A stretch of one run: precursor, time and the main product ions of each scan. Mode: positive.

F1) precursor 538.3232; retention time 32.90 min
peakList = {167.9132: 12, 281.1632: 2, 453.2288: 2, 477.3132: 100, 478.2607: 7, 495.3037: 3, 503.4464: 1, 505.0948: 3, 520.5468: 13, 521.2317: 12}

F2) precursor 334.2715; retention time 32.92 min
peakList = {153.1380: 21, 197.2179: 19, 204.1588: 19, 232.0016: 29, 247.1170: 30, 274.2489: 34, 292.2083: 23, 299.2900: 30, 316.3880: 100, 325.3458: 20}

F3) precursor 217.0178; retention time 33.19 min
peakList = {111.0473: 5, 115.0738: 3, 135.0680: 9, 155.0479: 13, 157.0161: 56, 158.0271: 14, 173.0475: 40, 183.1465: 9, 189.0048: 4, 199.1317: 100}

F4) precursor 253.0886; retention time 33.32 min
peakList = {91.1170: 14, 108.9266: 26, 116.9680: 31, 132.9622: 15, 168.9838: 100, 193.0025: 28, 195.0351: 19, 196.1691: 68, 235.1668: 22}

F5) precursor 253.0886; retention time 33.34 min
peakList = {59.0439: 21, 83.0875: 9, 135.1440: 9, 179.2060: 9, 193.0714: 64, 195.1330: 44, 207.2616: 13, 211.0670: 51, 217.2405: 24, 235.2663: 100}

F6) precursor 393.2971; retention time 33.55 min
peakList = {123.1233: 13, 150.0112: 10, 151.1213: 18, 280.2213: 9, 281.1584: 40, 335.3323: 35, 347.3779: 9, 357.4274: 16, 375.4198: 100, 376.3240: 51}

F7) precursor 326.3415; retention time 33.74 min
peakList = {174.9572: 13, 250.8760: 71, 256.2192: 15, 265.8674: 29, 270.2501: 11, 289.2913: 11, 290.2547: 49, 291.2898: 34, 308.2403: 100, 309.3303: 87}

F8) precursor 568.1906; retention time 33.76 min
peakList = {371.1662: 40, 483.4238: 10, 503.2654: 6, 507.4670: 14, 508.4888: 8, 510.0078: 7, 519.1951: 100, 549.6099: 7, 550.7746: 16, 551.5480: 10}

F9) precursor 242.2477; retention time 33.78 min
peakList = {100.0430: 24, 127.0722: 15, 137.1533: 12, 179.9777: 25, 183.9933: 31, 189.0456: 13, 197.1718: 15, 205.2472: 20, 224.2135: 97, 225.2061: 100}

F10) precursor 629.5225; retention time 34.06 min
peakList = {364.3581: 3, 431.3499: 25, 461.3664: 7, 475.5087: 11, 476.5001: 4, 487.4526: 7, 517.4557: 100, 518.4182: 17, 543.5135: 14, 611.4568: 4}

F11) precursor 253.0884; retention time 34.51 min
peakList = {59.0548: 15, 169.0047: 17, 175.0179: 19, 193.0916: 43, 195.0313: 45, 197.1425: 19, 207.2258: 19, 211.0175: 48, 235.1436: 100, 236.1788: 27}

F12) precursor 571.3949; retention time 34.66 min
peakList = {195.0332: 16, 399.8006: 16, 506.4310: 20, 511.5056: 40, 535.6160: 16, 536.6346: 24, 552.5349: 15, 553.5383: 100, 554.5756: 60, 562.9698: 50}

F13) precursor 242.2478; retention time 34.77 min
peakList = {129.0397: 12, 138.0708: 15, 155.1537: 9, 157.1315: 8, 164.9398: 9, 182.0809: 48, 199.1738: 13, 206.1753: 19, 207.2085: 24, 225.1361: 100}

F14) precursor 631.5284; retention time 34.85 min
peakList = {431.4107: 9, 432.4252: 21, 433.4274: 9, 476.5161: 9, 488.4744: 8, 517.5193: 24, 518.4985: 100, 519.4746: 48, 544.5528: 15, 545.5392: 7}

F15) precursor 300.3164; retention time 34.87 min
peakList = {176.2294: 12, 225.0752: 8, 230.1963: 15, 240.2563: 40, 241.2161: 9, 244.2589: 8, 257.0479: 14, 258.1100: 11, 282.2908: 75, 283.2072: 100}

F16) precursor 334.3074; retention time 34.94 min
peakList = {166.9139: 24, 208.2592: 28, 209.0920: 22, 247.2533: 12, 274.1616: 31, 275.3185: 13, 276.2470: 13, 316.3782: 100, 317.2535: 30, 318.3411: 13}

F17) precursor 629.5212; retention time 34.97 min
peakList = {363.2741: 2, 431.3365: 21, 461.3342: 3, 475.3993: 8, 487.3989: 3, 517.3972: 40, 543.4614: 8, 557.4772: 1, 614.4988: 2, 629.5225: 100}

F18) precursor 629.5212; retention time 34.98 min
peakList = {364.4280: 4, 431.4320: 24, 461.4204: 6, 475.4957: 4, 487.5137: 9, 500.5224: 1, 517.4832: 100, 543.5667: 14, 573.6487: 1, 599.6736: 2}

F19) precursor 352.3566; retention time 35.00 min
peakList = {184.1731: 90, 198.2478: 92, 226.2542: 79, 240.1979: 79, 247.2811: 82, 254.2967: 72, 265.2420: 65, 268.3211: 65, 282.3544: 100, 334.3991: 91}

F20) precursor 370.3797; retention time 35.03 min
peakList = {95.0851: 3, 116.9679: 11, 128.9533: 4, 195.0358: 100, 268.9499: 7, 310.3086: 3, 310.9953: 7, 329.0084: 7, 352.3569: 36, 353.0436: 5}

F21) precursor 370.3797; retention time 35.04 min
peakList = {124.0854: 3, 195.0547: 3, 310.9621: 3, 329.1115: 8, 335.3555: 8, 340.3448: 3, 352.3641: 100, 353.3751: 14, 355.0831: 35, 362.3267: 3}

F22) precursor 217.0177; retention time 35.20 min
peakList = {85.0939: 10, 111.1033: 10, 147.1437: 26, 155.0211: 78, 157.1399: 86, 158.0209: 17, 173.0939: 91, 182.2127: 12, 199.2119: 100, 200.1800: 9}

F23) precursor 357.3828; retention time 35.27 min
peakList = {128.9534: 87, 156.1744: 46, 184.2055: 82, 212.2365: 97, 268.9952: 45, 287.0058: 100, 288.0066: 49, 339.3477: 63, 339.3812: 51, 340.3295: 64}

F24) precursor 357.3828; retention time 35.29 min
peakList = {137.0578: 18, 164.1169: 13, 226.9706: 12, 259.1263: 17, 269.1020: 16, 272.9919: 13, 287.1357: 15, 339.3251: 100, 340.3274: 67, 340.9908: 22}

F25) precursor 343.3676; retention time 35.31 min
peakList = {217.1301: 10, 255.2476: 11, 269.1215: 9, 290.2769: 7, 297.3540: 10, 299.3570: 22, 300.1515: 8, 307.2618: 9, 325.3983: 100, 326.3241: 21}

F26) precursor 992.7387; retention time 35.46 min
peakList = {277.1043: 97, 295.1595: 75, 333.2007: 35, 351.2739: 50, 517.4366: 41, 533.3145: 32, 535.3165: 55, 627.5881: 100, 645.4973: 100, 663.4810: 35}

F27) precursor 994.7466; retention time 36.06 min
peakList = {277.1110: 63, 278.2294: 57, 295.2354: 63, 296.2580: 68, 351.2787: 39, 535.6290: 50, 629.6664: 60, 646.5427: 57, 647.6425: 100, 923.7313: 40}

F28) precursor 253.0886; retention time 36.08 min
peakList = {59.0176: 17, 151.1120: 9, 177.0363: 12, 193.0747: 26, 195.0911: 28, 197.1054: 20, 211.0529: 33, 217.2104: 13, 235.1801: 100, 236.2758: 15}

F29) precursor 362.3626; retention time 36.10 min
peakList = {226.1543: 29, 278.1036: 34, 281.3033: 34, 295.3657: 34, 306.9515: 26, 313.2421: 23, 316.2545: 29, 320.8101: 39, 344.2213: 73, 345.2547: 100}

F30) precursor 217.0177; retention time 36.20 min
peakList = {98.9292: 13, 129.0108: 10, 130.0810: 9, 135.0608: 20, 147.0915: 9, 155.0907: 60, 157.0689: 100, 173.1356: 97, 175.1053: 28, 199.1002: 45}

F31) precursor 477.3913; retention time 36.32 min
peakList = {193.1823: 5, 335.1724: 4, 389.2694: 4, 417.3543: 6, 419.2734: 12, 421.3508: 4, 441.4164: 8, 443.2118: 4, 459.4425: 100, 460.3554: 23}

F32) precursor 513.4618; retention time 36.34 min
peakList = {339.2086: 16, 419.4387: 16, 428.1809: 23, 453.4993: 51, 454.6670: 16, 455.4245: 32, 458.4325: 54, 470.5732: 14, 495.5034: 100, 496.4203: 60}

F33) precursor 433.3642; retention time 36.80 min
peakList = {95.0847: 4, 98.9838: 76, 123.1172: 4, 128.9532: 7, 206.9818: 4, 208.9540: 5, 210.9516: 9, 239.0016: 6, 382.8103: 3, 433.3650: 100}

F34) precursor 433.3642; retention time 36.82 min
peakList = {208.9317: 14, 239.0165: 15, 320.9542: 49, 323.0395: 66, 373.1177: 16, 375.2841: 34, 377.1857: 27, 397.3588: 20, 415.4228: 100, 416.3505: 56}

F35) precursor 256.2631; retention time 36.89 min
peakList = {102.0582: 22, 140.1735: 10, 143.0122: 9, 171.9996: 12, 195.0757: 20, 196.0694: 20, 210.0669: 16, 221.2220: 27, 238.2067: 100, 239.1510: 53}

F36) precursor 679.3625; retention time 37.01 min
peakList = {318.2711: 29, 469.0789: 22, 494.3539: 25, 517.7885: 24, 535.6210: 28, 575.9703: 23, 619.7021: 46, 634.7448: 25, 661.7002: 100, 662.6429: 60}

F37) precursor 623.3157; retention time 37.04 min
peakList = {321.0638: 6, 352.2578: 7, 377.1675: 12, 378.1696: 12, 433.2685: 71, 434.2410: 100, 435.2309: 17, 454.1984: 8, 510.2843: 18, 566.3582: 27}

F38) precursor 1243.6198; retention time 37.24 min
peakList = {351.3839: 2, 453.1702: 2, 466.3495: 2, 510.2615: 3, 566.5709: 4, 621.3332: 69, 622.3842: 100, 623.4149: 73, 891.3704: 2, 1158.6256: 3}

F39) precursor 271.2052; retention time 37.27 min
peakList = {121.0640: 11, 144.9834: 3, 151.1205: 3, 159.0415: 34, 159.8792: 2, 173.1767: 3, 211.2097: 2, 215.1163: 100, 243.2681: 3, 253.3106: 3}

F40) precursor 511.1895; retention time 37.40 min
peakList = {223.0519: 31, 224.0551: 26, 225.0571: 7, 279.1141: 9, 280.1176: 12, 298.1280: 5, 453.1228: 9, 454.1253: 49, 455.1284: 31, 511.1906: 100}

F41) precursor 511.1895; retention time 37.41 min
peakList = {222.9836: 11, 223.9958: 10, 279.0713: 6, 280.0962: 7, 281.0791: 2, 397.1718: 2, 398.0831: 5, 453.2148: 20, 454.1468: 100, 455.1421: 58}

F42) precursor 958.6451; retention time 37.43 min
peakList = {215.1429: 16, 223.0515: 59, 271.2059: 23, 279.1142: 57, 335.1785: 11, 397.0615: 11, 433.1539: 37, 453.1229: 56, 509.1849: 100, 621.3087: 74}

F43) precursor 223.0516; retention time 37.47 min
peakList = {121.1122: 3, 141.0654: 4, 143.0216: 3, 149.1280: 3, 157.1028: 11, 158.9596: 54, 179.0435: 4, 182.9771: 6, 195.1582: 4, 204.9984: 100}

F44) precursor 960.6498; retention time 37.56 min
peakList = {340.3434: 1, 565.2928: 1, 566.3367: 3, 567.3648: 2, 621.4038: 37, 622.3873: 100, 623.3695: 86}

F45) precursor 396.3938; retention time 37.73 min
peakList = {143.0855: 4, 147.0205: 3, 159.0804: 12, 175.0153: 6, 205.0413: 6, 223.0519: 100, 239.0468: 4, 241.0625: 27, 303.0179: 3, 396.3892: 3}

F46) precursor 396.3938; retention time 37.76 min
peakList = {154.1850: 5, 223.0765: 100, 239.1548: 5, 241.1735: 17, 311.0846: 10, 312.2238: 5, 333.4028: 7, 354.2339: 11, 360.4084: 12, 378.4466: 73}

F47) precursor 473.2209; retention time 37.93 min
peakList = {117.0099: 5, 147.0204: 10, 165.0310: 7, 229.0023: 4, 305.1304: 6, 361.0953: 8, 361.1919: 80, 417.1584: 35, 417.2549: 100, 473.2209: 39}

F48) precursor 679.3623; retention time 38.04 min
peakList = {184.0419: 43, 357.2140: 18, 437.5169: 19, 521.1812: 17, 623.5010: 37, 641.7603: 20, 643.5911: 39, 660.5855: 24, 661.7020: 100, 662.4962: 74}

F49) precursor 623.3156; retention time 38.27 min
peakList = {184.0732: 15, 223.0514: 9, 272.2083: 12, 336.1803: 9, 433.1537: 33, 434.1565: 57, 435.1599: 13, 510.1875: 12, 511.1911: 22, 623.3160: 100}

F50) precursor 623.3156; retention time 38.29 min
peakList = {272.2460: 11, 335.2344: 6, 336.1563: 15, 337.1849: 9, 433.2740: 12, 434.1787: 16, 510.1714: 22, 511.1925: 42, 566.3179: 31, 567.2946: 100}

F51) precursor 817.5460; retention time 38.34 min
peakList = {219.1898: 12, 459.3461: 7, 479.3008: 10, 481.4232: 4, 575.6314: 6, 576.3456: 99, 632.3223: 100, 687.6488: 4, 688.4197: 14, 799.5903: 4}

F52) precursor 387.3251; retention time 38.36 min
peakList = {173.1142: 8, 177.1054: 3, 201.1208: 100, 202.1736: 4, 219.0880: 9, 229.1808: 4, 351.3936: 4, 359.2969: 4, 369.4009: 31, 370.2884: 15}

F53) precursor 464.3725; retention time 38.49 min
peakList = {211.1199: 1, 320.2722: 1, 404.2963: 1, 405.3943: 1, 417.7979: 2, 419.2950: 100, 422.6588: 2, 445.5270: 1, 446.5062: 12, 447.4190: 15}

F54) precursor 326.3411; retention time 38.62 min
peakList = {139.1403: 9, 149.0343: 8, 174.8935: 13, 178.0605: 7, 183.0961: 9, 238.2286: 13, 251.0069: 50, 290.3089: 14, 308.2572: 100, 309.3460: 41}

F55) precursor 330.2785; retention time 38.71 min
peakList = {214.0527: 16, 244.2280: 16, 253.0314: 26, 267.1098: 15, 270.3083: 92, 272.1980: 41, 286.1032: 16, 288.1984: 16, 312.3243: 63, 313.1919: 100}

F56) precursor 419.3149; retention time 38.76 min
peakList = {85.0430: 22, 112.9791: 6, 126.9976: 75, 141.0929: 7, 148.9088: 11, 261.0213: 11, 275.0475: 100, 289.0397: 11, 293.1190: 38, 307.1858: 4}

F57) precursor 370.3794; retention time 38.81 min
peakList = {95.0854: 4, 116.9677: 9, 128.9531: 3, 195.0358: 100, 268.9505: 6, 300.3250: 5, 310.9950: 7, 314.3144: 6, 329.0074: 9, 352.3571: 69}

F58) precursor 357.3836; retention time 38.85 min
peakList = {95.9874: 8, 100.1121: 8, 128.9537: 15, 146.1416: 8, 240.1272: 8, 280.7514: 10, 295.0143: 10, 339.3444: 100}

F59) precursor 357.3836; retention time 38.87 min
peakList = {152.0823: 41, 163.1740: 45, 171.2127: 39, 178.1478: 32, 189.2440: 32, 203.1077: 31, 263.7126: 100, 269.2431: 70, 273.1935: 24, 301.2726: 28}

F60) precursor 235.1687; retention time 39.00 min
peakList = {98.9958: 12, 123.0576: 10, 152.9999: 10, 175.1756: 14, 177.0840: 25, 193.0838: 93, 204.1268: 7, 217.1353: 100, 218.0670: 7, 218.9923: 8}

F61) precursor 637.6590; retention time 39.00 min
peakList = {216.8652: 1, 231.1254: 1, 322.1722: 2, 393.0836: 6, 401.1684: 1, 432.1276: 1, 525.1798: 21, 553.8767: 2, 581.2426: 100, 582.2448: 3}

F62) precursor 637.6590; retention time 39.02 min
peakList = {312.3434: 9, 326.3338: 37, 513.4716: 2, 525.2739: 3, 579.4695: 1, 581.2839: 100, 582.2761: 20, 619.6132: 3, 629.1345: 2}

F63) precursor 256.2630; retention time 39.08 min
peakList = {83.0285: 10, 97.1335: 11, 99.0266: 15, 196.1197: 25, 197.1258: 15, 201.0209: 12, 212.2618: 15, 219.9293: 11, 238.2394: 65, 239.2010: 100}

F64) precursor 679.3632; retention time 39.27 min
peakList = {184.0699: 34, 545.6124: 22, 555.5472: 26, 581.5105: 26, 594.3565: 39, 618.6478: 29, 621.4503: 43, 660.5947: 27, 661.6514: 85, 662.5695: 100}

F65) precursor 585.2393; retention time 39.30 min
peakList = {123.0056: 2, 211.1409: 29, 211.7837: 2, 340.0123: 19, 461.4943: 2, 473.5213: 1, 549.4556: 1, 565.7817: 1, 566.7775: 3, 568.1794: 100}

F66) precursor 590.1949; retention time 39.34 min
peakList = {394.0930: 13, 505.4452: 16, 529.4119: 12, 530.3857: 27, 531.7126: 20, 532.4927: 10, 555.3358: 11, 571.6147: 49, 572.5648: 67, 573.4928: 100}

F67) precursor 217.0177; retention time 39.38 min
peakList = {130.0253: 6, 147.1049: 5, 155.1536: 23, 157.0640: 100, 159.0845: 6, 160.9626: 18, 171.1054: 8, 173.1242: 32, 175.7870: 10, 199.1714: 96}

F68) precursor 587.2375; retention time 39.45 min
peakList = {211.1961: 18, 212.1709: 8, 213.2017: 15, 342.1406: 17, 457.4047: 5, 529.6063: 6, 551.5772: 5, 568.7822: 17, 569.6793: 37, 570.3965: 100}

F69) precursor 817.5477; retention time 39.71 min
peakList = {120.9660: 50, 184.0732: 23, 195.0025: 8, 283.0174: 7, 313.2733: 100, 385.2733: 73, 407.2551: 85, 433.2317: 44, 479.2155: 6, 505.2328: 69}

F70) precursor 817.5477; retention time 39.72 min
peakList = {313.3136: 4, 407.3857: 10, 433.2928: 25, 479.3580: 4, 505.3035: 100, 632.6276: 4, 688.6308: 4, 744.5110: 3, 799.6279: 10, 800.4903: 2}

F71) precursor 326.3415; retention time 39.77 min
peakList = {175.0757: 17, 214.1839: 11, 250.9903: 80, 252.1771: 11, 254.2578: 14, 266.2009: 13, 267.1606: 16, 290.2192: 26, 308.2809: 100, 309.3189: 44}

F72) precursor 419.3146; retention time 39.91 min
peakList = {71.0346: 6, 85.0533: 19, 127.0240: 57, 141.0869: 3, 148.9454: 18, 261.0970: 3, 275.0654: 100, 289.1791: 3, 293.1451: 37, 401.3984: 2}

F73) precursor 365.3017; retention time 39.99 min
peakList = {111.0694: 8, 123.0120: 10, 151.0119: 8, 253.2152: 10, 263.2483: 11, 291.2314: 8, 307.2665: 9, 329.3101: 14, 347.3109: 100, 348.3962: 31}

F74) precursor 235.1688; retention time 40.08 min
peakList = {103.1042: 13, 128.9324: 17, 130.0444: 16, 175.1638: 21, 177.2028: 35, 179.1103: 35, 193.1077: 23, 207.1933: 24, 217.2123: 100, 218.0736: 42}

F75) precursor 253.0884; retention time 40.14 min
peakList = {59.0408: 14, 123.0400: 11, 193.0557: 44, 194.9616: 37, 196.1212: 12, 197.1622: 8, 210.9374: 37, 217.1583: 18, 235.2162: 100, 236.1658: 9}

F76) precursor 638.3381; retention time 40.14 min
peakList = {160.8202: 4, 196.0052: 5, 337.0233: 4, 393.0862: 6, 394.0946: 8, 470.1026: 5, 525.1769: 8, 526.1821: 36, 581.2355: 11, 582.2442: 100}

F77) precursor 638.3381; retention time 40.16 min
peakList = {333.2870: 2, 503.5024: 3, 578.3539: 4, 581.2900: 20, 582.2889: 100, 582.9755: 3, 603.6140: 4, 620.5374: 14, 621.4696: 17, 629.4539: 17}

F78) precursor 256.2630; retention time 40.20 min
peakList = {85.0670: 4, 102.1162: 14, 136.9771: 5, 156.1918: 8, 180.9668: 5, 186.2336: 6, 196.2111: 17, 221.2228: 20, 238.2136: 100, 239.2544: 65}

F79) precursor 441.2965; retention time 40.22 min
peakList = {267.3148: 12, 283.3109: 17, 301.2762: 12, 315.2426: 100, 367.3692: 21, 380.3714: 13, 381.3740: 32, 383.0075: 17, 400.3380: 21, 423.4445: 99}

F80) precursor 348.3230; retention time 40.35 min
peakList = {185.1702: 12, 219.2614: 10, 242.1234: 10, 273.0604: 14, 284.0435: 11, 290.2726: 20, 302.2901: 13, 313.2233: 14, 330.2985: 100, 331.2523: 37}

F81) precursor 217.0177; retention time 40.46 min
peakList = {89.0973: 2, 103.0386: 2, 130.1253: 6, 132.9649: 3, 155.0736: 62, 157.0342: 62, 158.1064: 2, 173.0743: 100, 175.1351: 10, 199.0614: 58}

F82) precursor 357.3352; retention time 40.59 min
peakList = {231.1205: 12, 240.7669: 13, 245.2170: 52, 268.2011: 17, 283.3048: 13, 310.9370: 16, 312.8380: 20, 325.2712: 18, 339.3298: 100, 340.3115: 37}

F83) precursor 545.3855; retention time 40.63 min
peakList = {471.4099: 13, 485.1025: 25, 487.3260: 43, 489.2768: 22, 500.3687: 21, 502.5291: 30, 527.5023: 100, 528.4712: 49, 530.0112: 11, 537.3979: 18}

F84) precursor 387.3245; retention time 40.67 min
peakList = {121.1317: 4, 173.1614: 11, 201.0912: 100, 201.7814: 7, 217.1570: 11, 219.1976: 8, 233.2871: 3, 243.1322: 10, 329.2893: 4, 369.3512: 25}

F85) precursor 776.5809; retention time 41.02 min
peakList = {183.9795: 100, 423.3808: 3, 577.5682: 15, 591.7278: 29, 614.6140: 11, 645.6013: 3, 691.5214: 3, 717.5104: 3, 758.0190: 7, 758.6625: 69}

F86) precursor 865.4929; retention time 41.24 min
peakList = {463.2285: 50, 464.2766: 4, 481.2711: 5, 509.2313: 100, 510.2435: 11, 511.1390: 2, 527.2974: 9, 561.3074: 1, 780.7004: 1, 847.5825: 6}

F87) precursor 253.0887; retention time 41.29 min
peakList = {59.0469: 20, 111.0734: 8, 123.0151: 7, 150.9832: 15, 165.2064: 14, 179.1448: 13, 193.0293: 65, 195.0632: 70, 210.9905: 50, 235.2218: 100}

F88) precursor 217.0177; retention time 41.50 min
peakList = {111.1302: 13, 129.1038: 13, 133.0777: 7, 155.0705: 32, 157.1209: 100, 173.1082: 67, 175.0948: 12, 175.9997: 3, 189.0664: 11, 199.1450: 45}

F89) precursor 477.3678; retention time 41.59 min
peakList = {165.0572: 10, 233.2614: 12, 241.1432: 11, 251.2731: 11, 417.1940: 27, 419.4524: 21, 441.4867: 16, 459.5387: 100, 460.4260: 81, 469.0130: 11}

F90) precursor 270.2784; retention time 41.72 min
peakList = {157.0895: 17, 177.1678: 14, 179.0789: 13, 187.1196: 28, 188.9854: 25, 206.9806: 16, 228.2853: 31, 235.2890: 73, 252.2505: 100, 253.2776: 86}

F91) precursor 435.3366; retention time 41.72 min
peakList = {98.9838: 100, 109.1006: 34, 123.1177: 20, 149.0232: 76, 150.0268: 45, 151.0269: 36, 210.9498: 36, 259.7367: 17, 377.3757: 50, 393.4095: 29}

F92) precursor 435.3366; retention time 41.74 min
peakList = {85.0820: 22, 127.0628: 37, 127.9920: 21, 142.0513: 30, 276.1611: 34, 290.2570: 24, 291.1808: 21, 295.2717: 28, 309.3816: 21, 417.3883: 100}

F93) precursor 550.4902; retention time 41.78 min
peakList = {239.2626: 4, 265.2287: 4, 266.2612: 4, 394.4720: 3, 395.4722: 4, 396.4678: 13, 507.5433: 18, 532.5135: 100, 533.5896: 10, 541.5584: 5}

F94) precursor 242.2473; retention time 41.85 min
peakList = {99.0823: 18, 182.1461: 55, 182.9916: 10, 195.1097: 15, 196.0796: 34, 197.1528: 10, 201.0400: 18, 207.1536: 10, 224.0974: 100, 225.1413: 69}

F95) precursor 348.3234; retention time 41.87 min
peakList = {165.0150: 4, 188.0378: 4, 204.8015: 4, 295.2721: 5, 330.3341: 5, 348.3232: 100}

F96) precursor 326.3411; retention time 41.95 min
peakList = {85.0487: 15, 183.0738: 18, 245.2978: 24, 250.9985: 100, 268.2152: 20, 280.2865: 33, 290.0513: 19, 291.1710: 14, 308.2439: 83, 309.3310: 43}

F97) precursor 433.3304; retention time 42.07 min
peakList = {85.0556: 52, 99.1225: 21, 127.0171: 80, 141.0080: 88, 148.9617: 10, 273.9658: 3, 275.0773: 77, 289.0611: 100, 293.1278: 34, 307.1527: 34}

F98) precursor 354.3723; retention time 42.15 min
peakList = {97.0923: 7, 103.0620: 100, 175.1412: 48, 295.2924: 37, 296.2808: 9, 310.3811: 11, 312.3637: 8, 319.3809: 25, 336.3199: 43, 337.3155: 75}

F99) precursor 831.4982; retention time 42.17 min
peakList = {265.0610: 3, 283.0103: 100, 413.4229: 2, 415.4398: 2, 505.4352: 1, 549.5938: 26, 571.5864: 27, 589.6606: 2, 772.5743: 6, 813.7371: 6}

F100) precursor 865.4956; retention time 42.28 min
peakList = {463.2685: 44, 464.3383: 4, 481.4540: 2, 509.2861: 100, 510.3599: 7, 515.5221: 1, 527.3788: 6, 780.5520: 2, 847.5114: 6}

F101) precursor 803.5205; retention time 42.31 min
peakList = {184.0731: 100, 185.0754: 8, 269.2260: 6, 293.2264: 23, 311.2363: 21, 339.2886: 98, 365.0552: 6, 385.2755: 17, 465.2390: 8, 635.4111: 6}

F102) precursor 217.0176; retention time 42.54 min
peakList = {128.9955: 7, 147.0163: 2, 155.0205: 50, 156.9890: 100, 157.9440: 3, 173.0061: 69, 175.0123: 9, 199.0545: 38, 200.0570: 4}

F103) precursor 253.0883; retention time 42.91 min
peakList = {175.1711: 5, 193.0641: 23, 195.1140: 49, 196.2466: 5, 197.2049: 11, 207.2555: 13, 211.0377: 39, 217.2559: 23, 225.2623: 12, 235.2336: 100}

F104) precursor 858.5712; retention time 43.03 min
peakList = {262.1577: 17, 282.9441: 82, 516.4928: 100, 534.4992: 92, 576.5126: 27, 598.5620: 56, 673.5334: 11, 696.6095: 68, 771.6000: 11, 799.5541: 48}

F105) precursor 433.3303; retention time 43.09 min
peakList = {85.0460: 38, 99.0328: 20, 127.0304: 65, 141.0542: 71, 148.9766: 16, 275.1230: 100, 289.1064: 95, 293.1885: 29, 307.2035: 24, 321.0557: 2}

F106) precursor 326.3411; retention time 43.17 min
peakList = {175.0050: 22, 245.1714: 14, 250.9489: 93, 290.2244: 13, 291.3499: 14, 298.3560: 18, 303.8854: 13, 308.3490: 100, 309.1624: 55, 318.2651: 20}

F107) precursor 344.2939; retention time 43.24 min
peakList = {121.1473: 17, 153.1459: 14, 194.0549: 19, 215.1724: 14, 287.1657: 15, 289.0985: 19, 326.3245: 35, 327.3308: 100, 329.2012: 32, 330.2586: 13}

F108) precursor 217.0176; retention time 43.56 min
peakList = {57.0526: 5, 147.1094: 9, 147.9959: 10, 155.0896: 20, 157.0229: 100, 157.8245: 8, 161.1551: 16, 173.1521: 94, 181.0753: 6, 199.1617: 65}

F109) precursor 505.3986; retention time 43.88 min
peakList = {193.1427: 10, 278.3369: 10, 375.3760: 11, 407.3401: 18, 445.4521: 11, 447.4763: 7, 469.5557: 16, 487.4294: 100, 488.4724: 40, 496.5804: 15}

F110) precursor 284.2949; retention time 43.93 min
peakList = {140.1142: 3, 150.0800: 3, 157.0274: 3, 167.1919: 3, 178.1449: 3, 186.1779: 5, 223.0659: 3, 249.2277: 40, 266.2098: 16, 267.2291: 100}

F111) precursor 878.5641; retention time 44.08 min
peakList = {286.9980: 100, 579.6149: 7, 605.7311: 7, 615.6853: 7, 627.5316: 12, 791.5853: 11, 818.8898: 12, 819.9387: 14, 860.8557: 21, 861.9133: 10}

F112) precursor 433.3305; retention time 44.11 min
peakList = {85.0532: 27, 99.0266: 14, 127.0227: 44, 141.0554: 56, 148.9395: 35, 275.1034: 100, 289.0797: 96, 293.1357: 16, 307.1932: 15, 415.4231: 6}

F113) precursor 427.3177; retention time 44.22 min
peakList = {110.9778: 10, 129.0017: 27, 185.1933: 22, 269.2263: 100, 287.2789: 26, 315.2055: 28, 367.3819: 14, 409.4370: 56, 410.3758: 14, 411.2642: 8}

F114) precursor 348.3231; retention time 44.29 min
peakList = {169.1534: 29, 236.1519: 48, 243.0173: 33, 261.1826: 25, 264.2671: 31, 288.2758: 29, 313.0577: 51, 313.8407: 44, 330.2781: 100, 331.1842: 21}

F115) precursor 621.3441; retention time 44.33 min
peakList = {225.0376: 14, 229.0932: 13, 238.9925: 24, 271.1726: 12, 335.1833: 10, 337.1862: 16, 415.1891: 100, 416.1790: 13, 509.2064: 26, 565.3056: 87}

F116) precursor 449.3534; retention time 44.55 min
peakList = {86.0490: 18, 99.0632: 30, 141.0615: 71, 142.0616: 63, 290.1871: 56, 291.2234: 38, 307.2396: 27, 308.2150: 87, 309.2527: 100, 431.5152: 76}

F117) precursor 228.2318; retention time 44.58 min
peakList = {69.0182: 8, 102.1125: 7, 114.0017: 22, 121.1548: 16, 154.1274: 8, 182.2106: 16, 193.1748: 39, 208.9847: 7, 210.1604: 100, 211.1718: 52}

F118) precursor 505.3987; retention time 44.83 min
peakList = {299.2964: 7, 431.3471: 9, 445.4332: 21, 447.3520: 16, 449.5471: 15, 459.4376: 8, 487.4470: 100, 488.4352: 11, 496.5231: 10, 497.2924: 17}

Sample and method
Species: Homo sapiens
Acquired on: LTQ Orbitrap Velos
Study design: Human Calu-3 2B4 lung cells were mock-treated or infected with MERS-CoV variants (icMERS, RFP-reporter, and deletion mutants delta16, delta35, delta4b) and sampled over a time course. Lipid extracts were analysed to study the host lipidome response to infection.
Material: Calu-3 2B4 cells
Time: 7 hours
Treatment: MERS-CoV delta16 mutant infection
Method: lipidomics, positive mode
Study: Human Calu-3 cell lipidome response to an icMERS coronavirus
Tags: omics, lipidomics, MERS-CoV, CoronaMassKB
